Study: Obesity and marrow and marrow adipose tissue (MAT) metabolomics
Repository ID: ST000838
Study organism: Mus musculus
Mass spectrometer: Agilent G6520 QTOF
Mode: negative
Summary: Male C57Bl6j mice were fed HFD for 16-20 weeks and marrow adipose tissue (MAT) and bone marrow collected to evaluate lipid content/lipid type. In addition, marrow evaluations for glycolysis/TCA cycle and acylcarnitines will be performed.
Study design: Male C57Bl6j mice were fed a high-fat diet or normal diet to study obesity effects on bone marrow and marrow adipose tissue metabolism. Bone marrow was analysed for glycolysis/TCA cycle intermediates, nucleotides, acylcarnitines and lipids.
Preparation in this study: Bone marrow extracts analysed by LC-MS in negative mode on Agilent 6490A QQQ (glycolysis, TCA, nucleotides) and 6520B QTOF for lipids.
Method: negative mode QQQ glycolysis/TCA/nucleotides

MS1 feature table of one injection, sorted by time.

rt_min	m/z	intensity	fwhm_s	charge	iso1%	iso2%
33.60	250.985	1.3e3	7	-	-	-
33.62	257.928	1.5e3	60	-	-	-
33.62	517.283	8.5e2	15	-	-	-
33.65	259.926	9.1e2	12	-	-	-
33.67	380.981	1.3e3	32	-	-	-
33.69	529.292	1.2e3	22	-	-	-
33.69	180.993	1.1e3	45	-	-	-
33.69	195.035	9.8e2	81	-	-	-
33.69	260.923	8.4e2	12	-	-	-
33.69	472.247	8.3e2	21	-	-	-
33.70	337.900	1.1e3	31	-	-	-
33.70	270.901	8.6e2	11	-	-	-
33.72	430.978	8.4e2	81	-	-	-
33.74	253.021	9.8e2	6	-	-	-
33.74	488.278	9.3e2	18	-	-	-
33.75	212.932	1.3e3	42	-	-	-
33.75	209.067	1.2e3	84	-	-	-
33.75	331.099	1.1e3	7	-	-	-
33.75	331.923	8.3e2	49	-	-	-
33.77	177.042	1.2e3	47	-	-	-
33.77	513.295	9.5e2	46	-	-	-
33.79	403.000	9.4e2	45	-	-	-
33.80	502.261	9.1e2	30	-	-	-
33.80	517.278	8.6e2	10	-	-	-
33.82	272.887	1.3e3	29	-	-	-
33.82	304.068	9.3e2	8	-	-	-
33.84	280.986	9.6e2	15	-	-	-
33.87	444.243	8.2e2	44	-	-	-
33.88	337.901	9.4e2	6	-	-	-
33.90	330.977	1.6e3	80	-	-	-
33.90	472.251	8.6e2	29	-	-	-
33.93	331.104	9.8e2	9	-	-	-
33.97	253.019	1.2e3	12	-	-	-
33.97	285.103	1.2e3	55	-	-	-
33.98	263.057	1.3e3	13	-	-	-
33.98	250.043	1.3e3	30	-	-	-
34.00	513.293	8.9e2	16	-	-	-
34.02	155.948	9.8e2	7	-	-	-
34.02	171.140	8.0e2	39	-	-	-
34.05	444.982	8.7e2	10	-	-	-
34.07	529.285	8.8e2	4	-	-	-
34.07	281.253	8.3e2	10	-	-	-
34.13	529.292	8.6e2	19	-	-	-
34.15	470.258	1.2e3	30	-	-	-
34.15	331.101	1.0e3	32	-	-	-
34.15	270.898	8.5e2	8	-	-	-
34.22	444.976	8.1e2	7	-	-	-
34.25	280.984	8.5e2	7	-	-	-
34.25	293.178	8.3e2	18	-	-	-
34.25	276.936	8.2e2	10	-	-	-
34.28	257.930	1.0e3	7	-	-	-
34.30	265.151	1.3e3	71	-	-	-
34.32	326.026	1.1e3	48	-	-	-
34.32	280.987	8.5e2	30	-	-	-
34.33	327.021	2.1e3	19	-	-	-
34.33	331.921	9.2e2	12	-	-	-
34.35	171.136	8.2e2	7	-	-	-
34.37	285.102	9.4e2	5	-	-	-
34.40	209.065	1.0e3	8	-	-	-
34.40	270.902	1.0e3	31	-	-	-
34.40	365.034	9.3e2	128	-	-	-
34.40	389.014	8.1e2	11	-	-	-
34.42	388.133	1.0e3	15	-	-	-
34.43	502.254	8.1e2	37	-	-	-
34.45	290.912	1.4e3	11	-	-	-
34.45	488.276	9.5e2	44	-	-	-
34.45	389.126	8.6e2	18	-	-	-
34.47	472.245	8.6e2	29	-	-	-
34.47	365.894	8.1e2	14	-	-	-
34.50	341.036	1.3e3	70	-	-	-
34.50	291.099	8.4e2	16	-	-	-
34.50	164.837	8.4e2	12	-	-	-
34.52	260.921	9.4e2	25	-	-	-
34.53	160.845	1.6e3	8	-	-	-
34.53	389.022	9.2e2	14	-	-	-
34.53	111.003	7.9e2	19	-	-	-
34.58	272.886	1.2e3	57	-	-	-
34.61	263.061	1.2e3	7	-	-	-
34.61	195.038	1.1e3	18	-	-	-
34.63	329.093	1.1e3	10	-	-	-
34.65	198.958	8.7e2	15	-	-	-
34.66	209.064	1.2e3	7	-	-	-
34.66	430.974	8.4e2	20	-	-	-
34.66	171.137	8.4e2	8	-	-	-
34.70	330.979	1.5e3	24	-	-	-
34.70	111.004	9.5e2	13	-	-	-
34.78	444.246	7.9e2	9	-	-	-
34.83	263.056	1.2e3	20	-	-	-
34.83	372.137	9.4e2	85	-	-	-
34.85	470.258	1.1e3	17	-	-	-
34.85	280.985	8.7e2	22	-	-	-
34.91	269.249	7.9e2	32	-	-	-
